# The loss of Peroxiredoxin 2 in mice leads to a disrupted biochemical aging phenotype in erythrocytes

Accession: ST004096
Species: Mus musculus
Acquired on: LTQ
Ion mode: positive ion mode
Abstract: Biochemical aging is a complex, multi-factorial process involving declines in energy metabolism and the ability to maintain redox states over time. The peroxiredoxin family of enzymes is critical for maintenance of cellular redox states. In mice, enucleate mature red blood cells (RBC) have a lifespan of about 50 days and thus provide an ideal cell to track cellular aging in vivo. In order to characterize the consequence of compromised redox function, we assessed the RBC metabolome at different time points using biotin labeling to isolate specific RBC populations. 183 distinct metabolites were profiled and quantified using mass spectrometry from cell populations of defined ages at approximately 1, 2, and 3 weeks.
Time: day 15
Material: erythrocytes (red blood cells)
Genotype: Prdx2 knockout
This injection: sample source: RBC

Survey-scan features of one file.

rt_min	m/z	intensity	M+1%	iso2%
6.24	304.2	5.1e4	-	-
6.24	219.0	3.8e4	-	-
6.24	503.3	3.7e4	-	-
6.24	797.5	3.4e4	-	-
6.24	904.6	3.4e4	44	-
6.24	280.1	3.3e4	-	-
6.24	749.5	3.3e4	-	-
6.24	552.1	3.2e4	-	-
6.24	213.0	3.1e4	-	-
6.24	535.4	2.5e4	-	-
6.24	534.1	2.4e4	53	-
6.24	533.0	2.0e4	-	-
6.24	847.9	1.7e4	78	-
6.24	721.6	1.7e4	-	-
6.24	694.2	1.7e4	-	-
6.24	714.3	1.4e4	-	-
6.24	465.2	1.3e4	-	-
6.24	511.3	1.2e4	-	-
6.24	623.3	9.6e3	-	-
6.25	477.8	7.0e4	-	-
6.25	519.3	6.9e4	31	28
6.25	832.2	6.5e4	-	-
6.25	207.8	6.4e4	-	-
6.25	811.5	5.8e4	-	-
6.25	279.1	5.5e4	-	-
6.25	862.6	5.4e4	52	-
6.25	438.7	4.8e4	-	-
6.25	318.5	3.9e4	-	-
6.25	529.3	3.2e4	-	-
6.25	868.5	2.8e4	-	-
6.25	268.2	2.7e4	-	-
6.25	385.3	2.3e4	-	-
6.25	914.9	2.3e4	-	-
6.25	631.1	2.2e4	-	-
6.25	705.4	2.2e4	-	-
6.25	346.2	2.1e4	-	-
6.25	370.4	2.0e4	-	-
6.25	532.2	1.9e4	-	-
6.25	875.3	1.6e4	-	-
6.25	672.2	1.6e4	-	-
6.26	223.1	5.7e4	-	-
6.26	179.1	5.5e4	-	-
6.26	405.4	3.4e4	-	-
6.26	271.1	3.1e4	-	-
6.26	506.3	3.1e4	-	-
6.26	850.4	2.9e4	-	-
6.26	293.1	2.8e4	-	-
6.26	528.4	2.7e4	-	-
6.26	446.4	2.7e4	-	-
6.26	526.9	2.6e4	-	-
6.26	873.8	2.6e4	-	-
6.26	328.0	2.6e4	-	-
6.26	253.1	2.5e4	-	-
6.26	464.0	2.4e4	-	-
6.26	897.1	2.3e4	-	-
6.26	345.0	2.3e4	-	-
6.26	768.5	2.3e4	-	-
6.26	311.3	2.2e4	-	-
6.26	342.9	1.9e4	-	-
6.26	776.3	1.8e4	-	-
6.26	556.0	1.8e4	-	-
6.26	913.4	1.8e4	-	-
6.26	760.5	1.6e4	-	-
6.26	880.3	1.3e4	-	-
6.26	550.2	1.3e4	-	-
6.26	499.3	1.0e4	-	-
6.26	792.5	3.5e4	79	-
6.26	255.1	3.3e4	-	-
6.26	296.0	2.9e4	-	-
6.26	189.0	2.7e4	-	-
6.26	470.2	2.6e4	-	-
6.26	867.7	2.5e4	-	-
6.26	459.6	2.0e4	-	-
6.26	413.7	1.9e4	-	-
6.26	680.8	1.7e4	-	-
6.26	508.8	1.6e4	-	-
6.26	254.0	1.6e4	-	-
6.26	317.3	1.5e4	-	-
6.26	754.3	1.5e4	-	-
6.26	458.4	1.5e4	-	-
6.26	541.1	1.4e4	-	-
6.26	457.3	1.4e4	-	-
6.26	842.8	1.4e4	-	-
6.26	681.6	1.3e4	-	-
6.26	612.1	1.2e4	-	-
6.26	601.2	1.1e4	-	-
6.26	651.5	1.1e4	-	-
6.26	621.0	1.1e4	-	-
6.27	805.6	6.4e4	-	-
6.27	382.2	4.2e4	-	-
6.27	318.8	3.7e4	-	-
6.27	303.9	3.5e4	-	-
6.27	297.0	3.4e4	-	-
6.27	450.0	3.0e4	-	-
6.27	792.1	2.5e4	-	-
6.27	773.5	2.4e4	57	-
6.27	294.1	2.3e4	-	-
6.27	540.1	2.2e4	-	-
6.27	507.3	2.2e4	-	-
6.27	640.0	2.0e4	-	-
6.27	252.1	1.9e4	-	-
6.27	250.0	1.9e4	-	-
6.27	267.1	1.9e4	-	-
6.27	867.1	1.8e4	-	-
6.27	615.5	1.8e4	-	-
6.27	443.3	1.7e4	-	-
6.27	265.1	1.6e4	-	-
6.27	717.5	1.6e4	-	-
6.27	266.1	1.5e4	-	-
6.27	682.9	1.3e4	-	-
6.27	667.4	1.3e4	-	-
6.27	901.7	1.1e4	-	-
6.27	364.3	1.0e4	-	-
6.27	621.8	1.0e4	-	-
6.27	351.1	9.5e3	-	-
6.28	212.1	3.9e4	-	-
6.28	218.1	3.2e4	-	-
6.28	211.0	3.1e4	-	-
6.28	312.4	2.8e4	-	-
6.28	406.5	2.7e4	-	-
6.28	337.8	2.6e4	-	-
6.28	281.0	2.5e4	-	-
6.28	807.6	2.5e4	-	-
6.28	269.2	2.1e4	-	-
6.28	490.3	2.0e4	-	-
6.28	802.5	1.4e4	-	-
6.28	482.3	1.4e4	-	-
6.28	386.3	1.3e4	-	-
6.28	571.3	1.3e4	-	-
6.28	350.1	8.7e3	-	-
6.29	114.2	4.8e4	-	-
6.29	100.2	4.4e4	-	-
6.29	193.1	2.9e4	-	-
6.29	286.1	2.2e4	-	-
6.29	572.1	1.3e4	-	-
6.29	542.5	9.6e3	-	-
6.29	664.0	9.3e3	-	-
6.29	512.2	8.4e3	-	-
6.29	624.3	7.8e3	-	-
6.29	200.1	6.5e4	-	-
6.29	287.1	3.4e4	-	-
6.29	302.1	3.2e4	-	-
6.29	303.0	2.4e4	-	-
6.29	301.1	2.3e4	-	-
6.29	857.2	1.8e4	-	-
6.29	918.4	1.5e4	-	-
6.29	608.2	1.4e4	-	-
6.30	805.1	5.7e4	-	-
6.30	546.1	3.7e4	-	-
6.30	320.8	3.0e4	-	-
6.30	333.9	2.3e4	-	-
6.30	289.0	2.1e4	-	-
6.30	317.0	1.6e4	-	-
6.30	315.0	1.5e4	-	-
6.30	291.0	1.4e4	-	-
6.30	357.3	1.0e4	-	-
6.30	536.9	8.5e3	-	-
6.31	299.1	2.4e4	-	-
6.31	316.3	2.2e4	-	-
6.31	528.0	9.6e3	-	-
6.31	230.1	4.2e4	-	-
6.31	276.1	1.4e4	-	-
6.31	342.2	1.4e4	-	-
6.31	275.1	1.3e4	-	-
6.31	577.9	1.2e4	-	-
6.31	439.2	1.0e4	-	-
6.31	636.3	9.1e3	-	-
6.32	206.1	4.3e4	-	-
6.32	454.9	2.5e4	-	-
6.32	241.1	2.1e4	-	-
6.32	501.9	1.0e4	-	-
6.32	496.1	7.7e3	-	-
6.33	171.2	5.0e4	-	-
6.33	292.1	2.3e4	-	-
6.33	237.1	1.7e4	-	-
6.33	326.3	1.4e4	-	-
6.33	409.3	4.3e4	-	-
6.33	228.1	2.6e4	-	-
6.33	288.1	2.6e4	-	-
6.33	274.1	2.2e4	-	-
6.33	242.1	1.9e4	-	-
6.33	311.0	1.8e4	-	-
6.33	429.8	8.5e3	-	-
6.34	256.1	2.9e4	-	-
6.34	285.1	2.9e4	-	-
6.34	300.1	2.5e4	-	-
6.34	235.1	2.2e4	-	-
6.34	262.0	2.2e4	-	-
6.34	244.1	2.2e4	-	-
6.34	270.2	1.7e4	-	-
6.34	449.7	1.4e4	-	-
6.34	406.3	1.3e4	-	-
6.34	467.0	9.0e3	-	-
6.34	522.9	7.9e3	-	-
6.35	336.8	7.0e4	-	-
6.35	325.3	4.9e4	-	-
6.35	323.4	3.0e4	-	-
6.35	220.0	2.7e4	-	-
6.35	526.2	2.1e4	-	-
6.35	282.0	2.0e4	-	-
